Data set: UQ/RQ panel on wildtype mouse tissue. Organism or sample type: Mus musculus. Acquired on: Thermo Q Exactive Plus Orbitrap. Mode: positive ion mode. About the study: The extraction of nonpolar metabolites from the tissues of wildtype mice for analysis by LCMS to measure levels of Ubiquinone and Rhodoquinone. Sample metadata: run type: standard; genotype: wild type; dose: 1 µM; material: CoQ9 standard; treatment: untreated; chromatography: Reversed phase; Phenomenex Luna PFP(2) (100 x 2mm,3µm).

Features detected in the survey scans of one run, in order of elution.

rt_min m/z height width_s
4.29 983.572 1.5e4 4
4.29 710.600 1.5e4 14
4.30 871.728 2.9e4 3
4.30 774.438 2.9e4 12
4.30 839.659 2.8e4 7
4.30 774.585 2.7e4 9
4.30 787.462 2.3e4 5
4.30 752.630 2.1e4 7
4.30 747.537 2.0e4 18
4.30 682.583 1.8e4 14
4.30 810.674 1.8e4 7
4.30 696.606 1.6e4 8
4.30 693.009 1.5e4 7
4.31 770.618 3.3e4 37
4.31 666.447 2.4e4 12
4.31 742.583 2.4e4 10
4.31 671.458 2.4e4 4
4.31 729.552 2.0e4 25
4.31 733.548 2.0e4 5
4.31 856.662 1.7e4 4
4.31 713.551 1.6e4 9
4.32 659.528 3.4e4 7
4.32 675.499 3.0e4 15
4.32 951.702 2.9e4 10
4.32 694.599 2.5e4 9
4.32 677.468 2.5e4 10
4.32 855.627 2.4e4 6
4.32 957.709 1.9e4 6
4.32 633.991 1.8e4 12
4.32 853.586 1.6e4 4
4.32 790.583 1.5e4 3
4.33 755.575 2.4e4 6
4.33 618.500 1.7e4 2
4.33 739.632 1.5e4 7
4.34 721.055 3.2e4 9
4.34 887.689 3.1e4 5
4.34 684.551 2.9e4 16
4.34 924.776 2.8e4 4
4.34 858.654 2.4e4 4
4.34 812.644 1.8e4 15
4.34 707.465 1.8e4 4
4.36 927.716 3.2e4 6
4.36 787.599 2.9e4 6
4.36 624.560 2.4e4 12
4.36 872.753 2.3e4 3
4.36 843.680 2.2e4 6
4.36 666.598 2.0e4 7
4.36 968.709 1.8e4 2
4.36 837.141 1.7e4 6
4.36 804.592 1.6e4 5
4.36 642.211 1.5e4 2
4.36 722.619 1.5e4 4
4.37 817.451 3.2e4 11
4.37 631.470 2.9e4 9
4.37 660.505 2.9e4 4
4.37 761.565 2.5e4 4
4.37 811.562 2.4e4 4
4.37 756.606 2.2e4 6
4.37 782.207 2.1e4 2
4.37 955.721 2.1e4 7
4.37 831.623 2.0e4 20
4.37 713.562 1.7e4 10
4.38 771.626 2.6e4 4
4.38 638.567 2.6e4 12
4.38 689.523 2.0e4 4
4.38 782.617 1.8e4 4
4.38 798.655 1.6e4 7
4.39 801.615 2.2e4 6
4.39 687.551 1.6e4 4
4.40 636.561 2.0e4 8
4.41 753.500 3.4e4 15
4.41 656.229 3.3e4 2
4.41 813.637 3.0e4 3
4.41 755.586 2.5e4 17
4.41 752.651 2.4e4 2
4.41 733.535 2.4e4 9
4.41 847.623 1.9e4 4
4.41 901.676 1.9e4 7
4.41 605.537 1.9e4 2
4.41 781.618 1.6e4 6
4.41 682.479 1.6e4 7
4.42 894.174 2.5e4 6
4.42 623.380 2.3e4 12
4.43 703.403 3.5e4 4
4.43 814.640 3.5e4 12
4.43 799.590 3.1e4 6
4.43 714.437 3.0e4 8
4.43 604.608 2.7e4 31
4.43 850.736 2.5e4 16
4.43 952.724 2.4e4 17
4.43 944.714 2.4e4 6
4.43 838.700 2.3e4 4
4.43 722.630 2.2e4 10
4.43 748.550 2.1e4 9
4.43 803.613 1.9e4 7
4.43 853.610 1.9e4 7
4.43 738.649 1.9e4 13
4.43 639.410 1.7e4 15
4.43 631.568 1.7e4 9
4.43 923.199 1.7e4 4
4.43 640.582 1.6e4 6
4.43 620.535 1.5e4 7
4.44 926.714 3.3e4 7
4.44 947.697 3.2e4 7
4.44 738.484 3.1e4 2
4.44 771.615 3.0e4 3
4.44 786.602 3.0e4 22
4.44 693.457 3.0e4 16
4.44 793.553 3.0e4 12
4.44 888.758 2.9e4 6
4.44 855.638 2.9e4 6
4.44 655.383 2.8e4 34
4.44 863.636 2.8e4 6
4.44 671.467 2.7e4 6
4.44 852.714 2.6e4 7
4.44 614.489 2.6e4 14
4.44 856.654 2.6e4 6
4.44 957.721 2.5e4 22
4.44 901.664 2.5e4 15
4.44 790.594 2.5e4 4
4.44 965.717 2.5e4 14
4.44 902.692 2.5e4 8
4.44 963.733 2.4e4 15
4.44 683.426 2.4e4 22
4.44 622.432 2.1e4 11
4.44 721.486 2.1e4 10
4.44 602.528 2.1e4 17
4.44 801.489 2.0e4 6
4.44 761.584 2.0e4 3
4.44 961.728 2.0e4 12
4.44 812.658 1.9e4 4
4.44 969.734 1.9e4 4
4.44 878.760 1.7e4 5
4.44 666.620 1.7e4 5
4.44 846.613 1.7e4 2
4.44 750.790 1.6e4 4
4.44 619.527 1.5e4 22
4.44 900.676 1.5e4 6
4.44 653.478 1.5e4 6
4.45 928.719 2.9e4 6
4.45 789.605 2.6e4 15
4.45 890.782 2.5e4 30
4.45 954.743 2.3e4 18
4.45 843.702 2.2e4 5
4.45 797.550 2.2e4 9
4.45 645.461 2.2e4 4
4.45 802.612 2.1e4 12
4.45 780.674 2.0e4 6
4.45 819.586 2.0e4 4
4.45 792.685 1.9e4 9
4.45 860.732 1.7e4 10
4.45 784.619 1.6e4 6
4.45 854.710 1.5e4 16
4.45 826.616 1.5e4 7
4.46 769.604 2.9e4 6
4.46 736.661 2.3e4 7
4.46 717.549 2.0e4 6
4.46 715.560 1.7e4 6
4.47 608.572 2.8e4 9
4.47 680.602 2.3e4 20
4.47 616.593 2.2e4 20
4.47 712.573 1.5e4 14
4.47 806.695 1.5e4 12
4.48 842.701 3.4e4 18
4.48 952.741 2.9e4 9
4.48 946.732 2.1e4 9
4.48 614.798 1.9e4 7
4.49 764.660 1.9e4 7
4.49 900.658 1.7e4 3
4.50 642.514 3.1e4 14
4.50 794.692 2.7e4 7
4.50 694.614 2.5e4 6
4.50 973.739 1.6e4 13
4.51 903.641 3.2e4 18
4.51 758.585 2.9e4 10
4.51 671.460 2.8e4 6
4.51 856.228 2.5e4 4
4.51 639.396 2.5e4 3
4.51 716.233 2.3e4 3
4.51 678.593 2.3e4 11
4.51 693.470 2.2e4 10
4.51 609.571 2.0e4 9
4.51 880.732 2.0e4 10
4.51 749.531 1.9e4 7
4.51 692.615 1.8e4 7
4.51 626.586 1.8e4 19
4.51 762.553 1.7e4 3
4.51 634.557 1.6e4 7
4.51 857.218 1.6e4 2
4.51 833.592 1.6e4 15
4.52 757.601 3.1e4 26
4.52 852.731 2.8e4 7
4.52 958.749 2.7e4 2
4.52 820.716 2.2e4 12
4.52 803.599 1.9e4 7
4.52 736.650 1.5e4 9
4.53 605.404 3.3e4 19
4.53 835.571 3.2e4 9
4.53 691.495 3.1e4 7
4.53 732.539 2.6e4 5
4.53 890.643 2.5e4 3
4.53 812.640 2.4e4 14
4.53 821.585 2.3e4 4
4.53 828.638 2.2e4 5
4.53 972.757 2.1e4 3
4.53 717.419 2.1e4 6
4.53 602.520 2.1e4 18
4.53 969.721 2.0e4 7
4.53 618.621 1.9e4 17
4.53 616.569 1.8e4 4
4.53 765.508 1.6e4 6
4.54 635.452 2.5e4 7
4.54 856.646 2.2e4 4
4.54 648.579 2.2e4 10
4.54 737.502 2.1e4 6
4.54 774.447 2.1e4 33
4.55 750.648 3.4e4 9
4.55 829.617 2.7e4 31
4.55 694.469 2.3e4 9
4.55 629.375 2.0e4 2
4.55 971.755 1.9e4 5
4.55 686.195 1.7e4 6
4.56 641.469 2.6e4 5
4.56 687.563 2.5e4 9
4.56 808.704 2.4e4 6
4.56 685.556 2.4e4 3
4.56 816.652 2.3e4 4
4.56 700.578 2.2e4 8
4.56 815.681 2.2e4 5
4.56 708.637 2.1e4 10
4.56 900.782 2.1e4 10
4.56 852.738 2.0e4 9
4.57 899.759 3.4e4 18
4.57 953.751 3.2e4 4
4.57 650.441 2.7e4 4
4.57 878.749 2.4e4 9
4.57 827.604 2.3e4 6
4.57 694.634 2.1e4 8
4.57 796.655 2.0e4 5
4.57 776.667 1.9e4 6
4.57 622.580 1.8e4 9
4.57 810.697 1.7e4 11
4.57 722.642 1.6e4 4
4.57 727.600 1.5e4 10
4.58 724.511 3.3e4 4
4.58 834.741 2.4e4 9
4.58 731.556 2.1e4 4
4.58 661.444 2.0e4 23
4.58 958.731 1.6e4 4
4.58 767.510 1.6e4 5
4.58 746.562 1.5e4 6
4.58 846.618 1.5e4 5
4.59 967.713 2.8e4 7
4.59 851.587 2.6e4 8
4.59 954.747 2.5e4 8
4.59 772.608 2.5e4 16
4.59 705.513 2.4e4 15
4.59 800.593 2.3e4 3
4.59 616.576 2.3e4 7
4.59 622.422 2.2e4 4
4.59 795.542 2.0e4 8
4.59 696.648 1.8e4 7
4.60 720.524 2.5e4 4
4.60 607.309 1.5e4 4
4.61 624.608 2.8e4 6
4.61 965.730 2.3e4 13
4.61 826.675 2.1e4 4
4.61 752.662 2.0e4 4
4.61 714.580 1.5e4 6
4.62 791.558 1.6e4 6
4.62 666.629 1.5e4 4
4.63 822.722 3.5e4 6
4.63 605.539 2.2e4 5
4.63 660.494 1.8e4 5
4.63 722.651 1.6e4 5
4.64 677.479 3.3e4 17
4.64 675.495 2.8e4 6
4.64 716.546 2.1e4 15
4.64 704.518 1.6e4 47
4.65 890.763 3.4e4 3
4.65 614.804 3.3e4 53
4.65 879.741 2.8e4 20
4.65 844.700 2.3e4 4
4.65 636.427 2.2e4 2
4.65 653.468 2.1e4 5
4.65 733.537 1.9e4 7
4.65 741.588 1.9e4 9
4.65 759.575 1.9e4 8
4.65 622.435 1.7e4 4
4.65 860.721 1.6e4 12
4.65 714.745 1.6e4 12
4.65 823.706 1.5e4 5
4.66 839.665 3.5e4 6
4.66 633.640 3.5e4 9
4.66 815.651 3.5e4 4
4.66 673.484 3.3e4 5
4.66 952.707 3.3e4 5
4.66 942.721 3.1e4 18
4.66 957.706 3.0e4 8
4.66 902.711 2.9e4 4
4.66 761.575 2.9e4 20
4.66 769.609 2.8e4 10
4.66 853.722 2.7e4 15
4.66 950.686 2.6e4 15
4.66 874.773 2.4e4 13
4.66 970.732 2.3e4 20
4.66 900.686 2.2e4 3
4.66 630.481 1.7e4 12
4.66 743.617 1.7e4 5
4.67 644.589 3.2e4 7
4.67 967.699 2.8e4 5
4.67 616.592 2.5e4 3
4.67 629.568 2.1e4 3
4.67 698.774 1.8e4 20
4.68 788.594 3.5e4 4
4.68 859.681 3.5e4 34
4.68 853.597 2.9e4 10
4.68 797.551 2.7e4 6
4.68 955.714 2.2e4 7
4.68 748.549 2.0e4 49
4.68 650.441 1.9e4 9
4.68 818.590 1.9e4 7
4.69 789.590 3.4e4 5
4.69 817.468 3.0e4 13
4.69 836.723 2.8e4 12
4.69 699.404 2.7e4 4
4.69 845.628 2.6e4 5
4.69 970.721 2.3e4 14
4.69 823.589 2.2e4 6
4.69 603.446 1.9e4 15
4.70 811.353 3.5e4 4
4.70 605.416 3.5e4 14
4.70 944.717 3.2e4 9
4.70 959.699 3.1e4 5
4.70 639.410 2.8e4 15
4.70 803.590 2.7e4 12
4.70 790.572 2.6e4 7
4.70 749.532 2.5e4 6
4.70 779.559 2.3e4 3
4.70 611.594 2.0e4 4
4.70 601.612 1.6e4 5
4.71 832.542 3.4e4 5
4.71 694.488 3.2e4 7
4.71 809.570 3.2e4 12
4.71 859.659 3.1e4 5
4.71 820.582 2.9e4 4
4.71 817.595 2.8e4 10
4.71 965.710 2.6e4 13
4.71 604.607 2.3e4 52
4.71 766.762 1.9e4 12
4.71 712.536 1.9e4 4
4.71 824.392 1.8e4 4
4.71 643.362 1.7e4 4
4.71 737.684 1.7e4 5
4.72 633.427 3.5e4 5
4.72 756.350 3.4e4 4
4.72 791.548 3.3e4 12
4.72 856.661 2.9e4 21
4.72 855.336 2.8e4 5
4.72 880.643 2.7e4 12
4.72 675.502 2.4e4 4
4.72 857.330 1.9e4 3
4.72 631.479 1.8e4 7
4.72 854.599 1.8e4 7
4.72 668.616 1.7e4 30
4.72 771.615 1.6e4 3
4.72 656.506 1.5e4 12
4.73 828.676 3.4e4 6
4.73 862.610 2.9e4 7
4.73 632.484 1.5e4 15
4.74 810.567 2.2e4 20
4.74 847.602 1.8e4 5
4.74 849.601 1.7e4 4
4.74 600.615 1.7e4 2
4.75 788.609 2.7e4 3
4.75 805.587 1.5e4 12
4.76 840.682 3.4e4 25
4.76 916.676 3.3e4 2
4.76 903.636 3.3e4 4
4.76 789.602 2.9e4 8
4.76 963.718 2.4e4 4
4.76 853.720 2.4e4 4
4.76 645.454 2.3e4 4
4.76 971.751 2.2e4 15
4.76 769.609 2.1e4 8
4.76 730.564 2.0e4 7
4.76 735.525 1.9e4 4
4.76 760.204 1.9e4 3
4.76 675.510 1.9e4 7
4.76 695.585 1.9e4 4
4.76 958.724 1.7e4 15
4.76 637.540 1.6e4 3
4.76 651.449 1.6e4 15
4.76 691.505 1.6e4 5
4.77 614.486 3.4e4 4
4.77 929.689 3.3e4 5
4.77 878.745 2.3e4 4
4.77 613.482 2.3e4 2
4.77 781.598 1.9e4 10
4.77 626.588 1.8e4 25
